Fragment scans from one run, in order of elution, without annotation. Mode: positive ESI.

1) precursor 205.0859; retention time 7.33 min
0-20% at m/z 104.0707, 110.1499, 143.8547, 181.8778, 182.9647, 187.0754, 191.8436.
20-100% at m/z 205.0865.

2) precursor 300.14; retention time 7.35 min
0-20% at m/z 136.1155, 167.8737, 170.1582, 208.0953, 240.0974.
20-100% at m/z 242.0123, 254.1347, 258.0999, 282.3213, 283.2305.

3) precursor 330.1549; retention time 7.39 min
0-20% at m/z 145.1502, 272.2550, 302.7896, 311.3812.
20-100% at m/z 186.0527, 207.0486, 268.2345, 269.3303, 312.2874, 313.1631.

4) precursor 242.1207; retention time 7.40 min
0-20% at m/z 98.0483, 165.1341, 181.1808, 196.1099, 199.2348, 200.9400.
20-100% at m/z 182.1018, 200.1248, 224.1795, 225.2217.

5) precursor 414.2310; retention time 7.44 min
0-20% at m/z 255.2204, 327.0744, 372.8315, 390.7895.
20-100% at m/z 301.0527, 354.2798, 357.1621, 395.2398, 396.2417, 397.2507.

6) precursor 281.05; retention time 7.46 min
0-20% at m/z 183.0673, 205.2262, 220.9447, 223.2764, 235.2790.
20-100% at m/z 150.0006, 206.0268, 207.0891, 245.1520, 263.1759.

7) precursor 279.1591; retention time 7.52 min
0-20% at m/z 239.9023, 239.9218.
20-100% at m/z 149.0235, 229.9239.

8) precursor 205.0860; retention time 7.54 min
0-20% at m/z 94.9106, 104.0704, 118.9964, 138.9926, 163.9681, 182.9657.
20-100% at m/z 205.0862.

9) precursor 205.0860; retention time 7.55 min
0-20% at m/z 103.9939, 135.0744, 164.0187.
20-100% at m/z 148.9625.

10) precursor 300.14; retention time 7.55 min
20-100% at m/z 164.0103, 168.0563, 170.0822, 226.0460, 240.1575, 242.0735, 254.1752, 256.3179, 276.8886, 282.3007.

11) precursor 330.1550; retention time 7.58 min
0-20% at m/z 165.1628, 187.2013, 258.1674, 272.2853.
20-100% at m/z 186.0105, 207.0901, 268.3355, 269.2384, 312.2989, 313.1479.

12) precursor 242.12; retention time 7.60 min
0-20% at m/z 182.9341, 196.0522, 197.2041, 199.9808, 206.2537.
20-100% at m/z 164.1740, 182.0892, 200.9870, 224.1406, 225.0135.

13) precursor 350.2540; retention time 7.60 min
0-20% at m/z 115.0938, 133.1044, 135.0838, 143.0888, 218.1573, 350.2545.
20-100% at m/z 171.1201.

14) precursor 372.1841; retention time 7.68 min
0-20% at m/z 268.0668.
20-100% at m/z 186.0057, 260.2337, 283.3104, 300.2448, 313.2316, 314.1209, 354.2651, 355.2388, 356.1412.

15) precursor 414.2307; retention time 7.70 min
0-20% at m/z 378.1588.
20-100% at m/z 301.1526, 302.1627, 329.0368, 355.3104, 357.0869, 372.7247, 395.3654, 396.3070, 397.2805.

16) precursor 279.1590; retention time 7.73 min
0-20% at m/z 239.9021, 239.9219, 249.9034.
20-100% at m/z 149.0234, 229.9237.

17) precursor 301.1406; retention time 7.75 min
0-20% at m/z 163.9329, 173.1512, 203.2513, 214.1108, 241.0233, 255.1389, 273.1480, 283.1758, 284.3308.
20-100% at m/z 240.1381.

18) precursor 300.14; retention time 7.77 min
0-20% at m/z 155.0992, 196.2313, 272.2412.
20-100% at m/z 164.0879, 212.2070, 226.0614, 240.0774, 270.0053, 282.1693, 283.2135.

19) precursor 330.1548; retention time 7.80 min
0-20% at m/z 145.0441, 254.2627, 258.1452, 269.1728.
20-100% at m/z 186.0811, 207.1114, 268.2083, 311.2635, 312.3282, 313.1882.

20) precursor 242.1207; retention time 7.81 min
0-20% at m/z 133.0646, 172.1578, 181.1841, 195.0848, 196.2219, 197.0413, 205.0500.
20-100% at m/z 182.0553, 223.1315, 224.2071.

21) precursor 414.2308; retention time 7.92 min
0-20% at m/z 282.1331, 386.9566, 405.4757.
20-100% at m/z 301.2087, 302.1616, 354.0079, 357.1862, 395.2498, 396.3195, 397.2561.

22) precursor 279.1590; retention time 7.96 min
0-20% at m/z 239.9022, 239.9219, 249.9038.
20-100% at m/z 149.0235, 229.9240.

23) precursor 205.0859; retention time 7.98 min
0-20% at m/z 104.0703, 149.1319, 163.0760, 163.9678, 177.0919, 182.9653, 187.0750, 187.1107, 200.9360.
20-100% at m/z 205.0861.

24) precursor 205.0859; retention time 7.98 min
0-20% at m/z 104.0444, 105.1220, 163.0932, 163.9764, 187.0568.
20-100% at m/z 148.9411.

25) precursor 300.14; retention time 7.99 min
0-20% at m/z 98.0861, 127.1526, 161.0563, 200.0065, 257.8574.
20-100% at m/z 205.1621, 240.2180, 272.3375, 282.1794, 283.1877.

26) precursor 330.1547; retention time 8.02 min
0-20% at m/z 145.1623, 269.2567, 270.1411, 272.0881, 302.9140, 320.8711.
20-100% at m/z 186.0280, 207.1441, 268.2281, 313.2543.

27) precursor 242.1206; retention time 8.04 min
0-20% at m/z 140.0220, 170.0213, 183.0465, 198.1138, 213.8575.
20-100% at m/z 182.0255, 200.2116, 223.1268, 224.1627, 225.0442.

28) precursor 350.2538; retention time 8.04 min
0-20% at m/z 115.0938, 133.1045, 135.0838, 143.0889, 218.1574, 350.2544.
20-100% at m/z 171.1201.

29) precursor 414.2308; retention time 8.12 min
0-20% at m/z 373.9508, 378.3420.
20-100% at m/z 301.1260, 302.1656, 354.1307, 355.1682, 357.1942, 395.2986, 396.2651, 397.1375.

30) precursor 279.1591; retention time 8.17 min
0-20% at m/z 211.9139, 239.9026, 239.9221, 249.9033.
20-100% at m/z 149.0234, 229.9238.

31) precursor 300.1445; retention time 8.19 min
0-20% at m/z 144.0221, 159.0720, 212.1555, 241.0905, 243.9894, 253.2758.
20-100% at m/z 137.0547, 239.8781, 282.2177, 283.1481.

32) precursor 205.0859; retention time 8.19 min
0-20% at m/z 100.1122, 104.0697, 116.9031, 121.0648, 163.9687, 182.0589, 182.9645, 187.0740, 192.9561.
20-100% at m/z 205.0862.

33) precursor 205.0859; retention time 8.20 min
0-20% at m/z 104.0775, 105.0482, 163.1193, 163.9479, 187.0855.
20-100% at m/z 149.0072.

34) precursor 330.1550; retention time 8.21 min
0-20% at m/z 145.0895, 187.1587, 258.0842, 272.2878, 311.3601, 313.0990.
20-100% at m/z 186.0558, 207.1776, 268.3019, 312.2433.

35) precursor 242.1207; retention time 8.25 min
0-20% at m/z 128.0129, 179.1692, 197.1625, 198.0914, 205.8526, 223.1208.
20-100% at m/z 181.8174, 215.2675, 223.9832, 225.0136.

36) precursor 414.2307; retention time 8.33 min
0-20% at m/z 239.2405, 405.8690.
20-100% at m/z 255.2419, 301.2067, 302.1525, 357.2113, 372.9397, 395.3211, 396.3260, 397.2961.

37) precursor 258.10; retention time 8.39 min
0-20% at m/z 105.9751, 155.1858, 181.0414, 199.8807, 215.1890, 220.2588.
20-100% at m/z 198.0806, 198.9706, 240.1816, 241.2073.

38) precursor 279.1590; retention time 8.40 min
0-20% at m/z 211.9125, 239.9026, 239.9223, 249.9034.
20-100% at m/z 149.0234, 229.9238.

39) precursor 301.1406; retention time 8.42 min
0-20% at m/z 177.1076, 191.1478, 203.0560, 227.1151, 241.2466, 245.1380, 255.2211, 283.2756, 284.1523.
20-100% at m/z 240.2296.

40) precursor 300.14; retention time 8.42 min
0-20% at m/z 108.9173, 122.0884, 124.0656, 168.1812, 239.1928, 258.1503, 269.8814.
20-100% at m/z 240.1461, 282.1911, 283.0858.

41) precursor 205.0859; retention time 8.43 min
0-20% at m/z 104.0710, 129.0419, 137.0621, 152.1899, 171.8928, 180.0434, 182.9647, 187.1102.
20-100% at m/z 205.0862.

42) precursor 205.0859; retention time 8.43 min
0-20% at m/z 104.0416, 121.1207, 158.8872, 164.0027, 187.0895.
20-100% at m/z 148.9713.

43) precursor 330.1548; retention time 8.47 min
0-20% at m/z 258.1049, 269.1472, 270.1384, 272.0706, 311.3482, 312.1400.
20-100% at m/z 185.9576, 207.0321, 268.2273, 313.0645.

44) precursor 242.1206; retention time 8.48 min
0-20% at m/z 154.1730, 169.1315, 172.1536, 184.0250, 185.1082, 207.2186.
20-100% at m/z 182.0690, 183.0838, 224.2407, 225.1753.

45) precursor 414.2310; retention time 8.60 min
0-20% at m/z 97.0768, 354.1740, 354.9988.
20-100% at m/z 87.9909, 301.1113, 357.0320, 387.6516, 395.2513, 396.2234, 397.1112.

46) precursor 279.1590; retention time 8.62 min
0-20% at m/z 239.9017, 239.9217, 249.9034.
20-100% at m/z 149.0234, 229.9238.

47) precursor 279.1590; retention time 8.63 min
20-100% at m/z 148.9570, 205.0474.

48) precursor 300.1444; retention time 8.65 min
0-20% at m/z 173.0310, 252.9542, 259.0430, 265.2988, 268.1804.
20-100% at m/z 237.1564, 241.1443, 254.2847, 282.1866, 283.1235.

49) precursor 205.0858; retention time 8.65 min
0-20% at m/z 104.0707, 105.0735, 123.8474, 138.9920, 159.0811, 163.9679, 177.0911, 182.9642.
20-100% at m/z 205.0862.

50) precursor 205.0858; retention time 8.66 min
0-20% at m/z 105.0891, 144.8478, 163.8786, 177.1470, 187.1825.
20-100% at m/z 104.0023, 148.9111.

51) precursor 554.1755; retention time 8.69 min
0-20% at m/z 287.1273, 313.1606, 384.2942, 518.1171, 535.1115.
20-100% at m/z 370.9977, 494.2231, 519.2958, 536.3032, 537.2560.

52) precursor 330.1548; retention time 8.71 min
0-20% at m/z 144.9978, 269.3241, 270.1560, 272.1590, 295.0918, 312.1960.
20-100% at m/z 186.0487, 207.1255, 268.2011, 313.1653.

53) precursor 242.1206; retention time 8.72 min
0-20% at m/z 183.1625, 184.1064, 207.2435, 215.0450.
20-100% at m/z 182.0893, 200.0945, 200.9755, 214.1126, 224.1368, 225.1489.

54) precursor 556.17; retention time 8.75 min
0-20% at m/z 177.0481, 373.0714, 510.2722, 519.9409, 532.9531, 537.6121.
20-100% at m/z 371.2329, 514.7864, 538.3552, 539.3299.

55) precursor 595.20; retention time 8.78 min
20-100% at m/z 453.5316, 459.2260, 475.2425, 535.2510, 537.2033, 553.8459, 559.3245, 576.4872, 577.3562, 578.2375.

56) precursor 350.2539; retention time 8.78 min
0-20% at m/z 115.0938, 133.1044, 135.0838, 143.0888, 218.1574, 350.2544.
20-100% at m/z 171.1201.

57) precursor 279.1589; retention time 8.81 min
0-20% at m/z 239.9020, 239.9219, 249.9043.
20-100% at m/z 149.0234, 229.9238.

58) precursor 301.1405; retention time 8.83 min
0-20% at m/z 111.1465, 124.8701, 240.9241, 245.0714, 257.1633, 258.9489, 269.2452, 284.1219.
20-100% at m/z 240.2642, 283.2378.

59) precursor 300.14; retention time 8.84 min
0-20% at m/z 95.0818, 151.9765, 227.1315, 241.1151, 258.1174, 265.1467, 272.2720.
20-100% at m/z 240.0995, 282.0513, 283.1999.

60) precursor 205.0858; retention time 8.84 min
0-20% at m/z 104.0705, 105.0737, 159.1161, 163.1130, 163.9687, 182.0585, 182.9646, 187.0737, 192.9596.
20-100% at m/z 205.0862.

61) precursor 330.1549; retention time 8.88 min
0-20% at m/z 145.0127, 269.3169, 270.1496, 272.1490, 311.2694, 312.3753.
20-100% at m/z 186.0483, 207.1156, 268.2091, 313.2062.

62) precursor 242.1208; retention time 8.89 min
0-20% at m/z 112.1380, 166.1665, 169.1259, 181.2201, 183.1450, 200.9224.
20-100% at m/z 182.1467, 200.0780, 224.2087, 225.1440.

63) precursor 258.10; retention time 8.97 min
0-20% at m/z 174.1408, 182.1935, 184.0725, 186.1786, 216.2681, 230.0463.
20-100% at m/z 189.9725, 199.1035, 212.2007, 241.2161.

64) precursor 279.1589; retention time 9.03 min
0-20% at m/z 239.9025, 239.9220, 249.9045.
20-100% at m/z 149.0234, 229.9238.

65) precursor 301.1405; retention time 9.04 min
0-20% at m/z 105.1149, 197.0489, 257.1614, 273.3216, 283.1319, 284.1552.
20-100% at m/z 240.1870.

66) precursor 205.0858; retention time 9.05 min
0-20% at m/z 90.0672, 100.1115, 104.0705, 105.0738, 143.8162, 153.8789, 163.9681, 175.0350, 182.9656.
20-100% at m/z 205.0861.

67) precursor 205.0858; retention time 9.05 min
0-20% at m/z 105.0246, 109.1357, 134.9983, 163.0015, 163.8469, 177.1622, 187.0961.
20-100% at m/z 104.0900, 148.9316.

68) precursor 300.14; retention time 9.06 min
0-20% at m/z 83.0919, 93.0388, 138.8879, 177.1723, 211.7838, 262.1110, 265.3299.
20-100% at m/z 254.2890, 282.2039, 283.3036.

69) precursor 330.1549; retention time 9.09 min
0-20% at m/z 144.9699, 269.1352, 270.0796, 272.1909, 312.3037, 330.1532.
20-100% at m/z 185.9674, 206.9948, 268.1865, 313.1958.

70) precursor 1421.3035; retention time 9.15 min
0-20% at m/z 399.0603, 519.0975, 681.1453.
20-100% at m/z 413.0764, 441.0710, 533.1136, 547.0923, 561.1079, 589.1023, 709.1395.

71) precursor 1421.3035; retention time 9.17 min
0-20% at m/z 829.1008, 885.0325, 1004.9375, 1180.5721, 1181.2168, 1273.0767, 1347.1311.
20-100% at m/z 856.9868, 1125.0450, 1152.9941.

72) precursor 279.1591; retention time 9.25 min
0-20% at m/z 211.9109, 239.9020, 249.9036.
20-100% at m/z 149.0234, 229.9238, 239.9216.

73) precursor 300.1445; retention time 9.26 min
0-20% at m/z 137.0748, 152.0406, 198.0145, 241.8647, 289.9629.
20-100% at m/z 151.0297, 237.1127, 240.0726, 282.1414, 283.2299.

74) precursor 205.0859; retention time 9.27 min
0-20% at m/z 104.0703, 105.0740, 115.9687, 152.8215, 163.0751, 163.1119, 182.9655, 185.1219, 187.1138.
20-100% at m/z 205.0861.

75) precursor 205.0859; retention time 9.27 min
0-20% at m/z 104.1349, 105.0968, 159.1730, 163.1692, 164.0439, 187.2087.
20-100% at m/z 148.9184.

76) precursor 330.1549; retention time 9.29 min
0-20% at m/z 145.0746, 254.7180, 269.2671, 302.7764.
20-100% at m/z 186.0224, 207.1388, 268.2675, 272.1186, 312.1236, 313.1304.

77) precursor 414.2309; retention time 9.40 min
20-100% at m/z 170.8883, 301.1459, 324.9767, 329.1105, 354.1744, 357.2102, 372.8612, 395.2235, 396.2520, 397.1243.

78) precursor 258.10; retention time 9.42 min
0-20% at m/z 128.0292, 141.1328, 186.1001, 190.0091, 195.1785, 197.7807, 239.2978.
20-100% at m/z 198.9878, 240.2392, 241.1470.

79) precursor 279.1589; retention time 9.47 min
0-20% at m/z 239.9023, 239.9221.
20-100% at m/z 149.0235, 229.9239.

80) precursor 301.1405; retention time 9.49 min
0-20% at m/z 210.1642, 241.1722, 245.1172, 255.1729, 266.3069.
20-100% at m/z 240.2234, 283.1302.

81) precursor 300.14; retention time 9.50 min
0-20% at m/z 111.9420, 153.1559, 170.1057, 240.1745, 243.9760, 246.7791, 250.1532.
20-100% at m/z 254.1986, 282.2967, 283.1996.

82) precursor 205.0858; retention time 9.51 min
0-20% at m/z 159.0633, 163.9230, 177.1774, 187.1037, 188.0172.
20-100% at m/z 104.1120, 148.9401.

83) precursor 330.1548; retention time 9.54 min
0-20% at m/z 258.0630, 269.2360, 270.0937, 302.7633, 311.3515, 312.1566, 313.1603.
20-100% at m/z 185.9356, 207.0314, 268.1485.

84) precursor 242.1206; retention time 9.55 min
0-20% at m/z 81.0859, 149.1060, 183.0798, 195.2015, 196.0994.
20-100% at m/z 182.0229, 200.2473, 201.0333, 224.1258, 225.1817.

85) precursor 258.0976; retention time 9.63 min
0-20% at m/z 137.0889, 186.1708, 190.0958, 200.0296, 216.1968, 217.1765, 239.1958.
20-100% at m/z 198.9535, 240.1058, 241.1208.

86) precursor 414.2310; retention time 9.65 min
0-20% at m/z 172.1942, 328.9590.
20-100% at m/z 301.0842, 302.1520, 354.1573, 357.1989, 372.8027, 395.2665, 396.1665, 397.1999.

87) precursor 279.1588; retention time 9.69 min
0-20% at m/z 239.9020, 239.9219, 249.9036.
20-100% at m/z 149.0234, 229.9240.

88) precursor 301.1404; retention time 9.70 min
0-20% at m/z 177.2059, 181.1122, 255.2587, 258.0358, 259.3105, 269.2473, 273.2950, 283.2891.
20-100% at m/z 240.2843.

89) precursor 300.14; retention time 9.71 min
0-20% at m/z 114.1228, 157.0771, 244.1783, 265.2942.
20-100% at m/z 182.1910, 240.9647, 259.9396, 266.3087, 282.2162, 283.2488.

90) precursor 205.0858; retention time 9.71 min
0-20% at m/z 100.1119, 104.0709, 105.0743, 163.0754, 163.1105, 163.9697, 164.9554, 182.9650, 187.0763.
20-100% at m/z 205.0863.

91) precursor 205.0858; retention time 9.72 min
0-20% at m/z 104.0786, 105.1193, 187.2076.
20-100% at m/z 148.9242, 163.9149.

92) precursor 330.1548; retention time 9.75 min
0-20% at m/z 145.1491, 258.0768, 269.2238, 302.8005, 311.3206, 313.1207.
20-100% at m/z 185.9916, 207.0341, 268.1445, 312.1461.

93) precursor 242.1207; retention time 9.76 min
0-20% at m/z 126.0485, 160.0895, 163.1625, 186.0983, 199.1591, 200.8984, 206.2299.
20-100% at m/z 182.0239, 224.0577, 225.1232.

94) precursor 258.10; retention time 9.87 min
0-20% at m/z 184.1632, 186.1069, 194.1037, 221.9187, 223.0731, 239.0955.
20-100% at m/z 198.2490, 198.9770, 240.1441, 241.1616.

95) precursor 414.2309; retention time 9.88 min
0-20% at m/z 270.2122, 282.1854, 329.1467, 354.3127, 386.8657.
20-100% at m/z 301.2685, 357.2812, 395.3720, 396.3569, 397.2907.

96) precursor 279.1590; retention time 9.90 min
0-20% at m/z 239.9023, 239.9221.
20-100% at m/z 149.0234, 229.9237.

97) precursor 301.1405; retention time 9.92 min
0-20% at m/z 131.1089, 173.1026, 178.9193, 197.0974, 223.0297, 255.2146, 259.1754, 269.0724.
20-100% at m/z 240.1791, 283.2520.

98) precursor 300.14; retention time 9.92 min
0-20% at m/z 176.1353, 223.0804, 239.9390, 242.0403, 249.2209, 275.1052, 281.2980, 284.0694.
20-100% at m/z 282.2789, 283.1711.

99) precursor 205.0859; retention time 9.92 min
0-20% at m/z 104.0711, 105.0731, 121.1008, 163.0750, 163.1129, 163.9693, 164.9523, 182.9651, 187.0747.
20-100% at m/z 205.0861.

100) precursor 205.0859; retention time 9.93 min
0-20% at m/z 104.0336, 121.0437, 187.1948.
20-100% at m/z 148.9768, 163.8835.

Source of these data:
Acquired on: LTQ Velos ETD
Study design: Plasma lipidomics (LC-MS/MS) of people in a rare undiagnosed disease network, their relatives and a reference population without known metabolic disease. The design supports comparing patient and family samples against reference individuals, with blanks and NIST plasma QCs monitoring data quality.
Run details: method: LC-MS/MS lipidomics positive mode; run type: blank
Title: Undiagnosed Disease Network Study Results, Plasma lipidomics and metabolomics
